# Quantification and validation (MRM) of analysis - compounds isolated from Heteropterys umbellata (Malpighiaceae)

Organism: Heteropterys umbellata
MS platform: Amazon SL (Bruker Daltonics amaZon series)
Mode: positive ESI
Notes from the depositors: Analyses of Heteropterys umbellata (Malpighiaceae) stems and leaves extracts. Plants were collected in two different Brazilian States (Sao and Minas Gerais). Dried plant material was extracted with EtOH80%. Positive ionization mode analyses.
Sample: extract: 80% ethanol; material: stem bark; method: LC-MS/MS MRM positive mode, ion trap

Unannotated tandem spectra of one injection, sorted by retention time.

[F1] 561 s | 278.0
Big peaks (50-100%):
278.0
Mid-size peaks (10-50%):
273.8

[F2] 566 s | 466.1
Big peaks (50-100%):
464.1

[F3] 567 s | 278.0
Big peaks (50-100%):
278.0
Small peaks (0-10%):
276.0

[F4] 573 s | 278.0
Big peaks (50-100%):
277.9
Small peaks (0-10%):
276.0; 278.2

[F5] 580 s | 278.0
Big peaks (50-100%):
277.9
Mid-size peaks (10-50%):
275.9

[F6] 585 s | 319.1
Big peaks (50-100%):
319.0
Mid-size peaks (10-50%):
317.2; 319.4
Small peaks (0-10%):
317.6

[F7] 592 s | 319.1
Big peaks (50-100%):
319.0
Mid-size peaks (10-50%):
317.2; 319.4

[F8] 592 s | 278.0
Big peaks (50-100%):
277.9
Mid-size peaks (10-50%):
278.2; 276.0

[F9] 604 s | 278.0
Big peaks (50-100%):
278.0
Mid-size peaks (10-50%):
278.2; 276.1

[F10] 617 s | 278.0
Big peaks (50-100%):
277.9
Mid-size peaks (10-50%):
278.1; 276.2

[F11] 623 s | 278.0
Big peaks (50-100%):
277.9; 278.2
Mid-size peaks (10-50%):
276.2; 275.9

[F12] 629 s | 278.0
Big peaks (50-100%):
278.0
Mid-size peaks (10-50%):
278.2; 276.3; 275.9
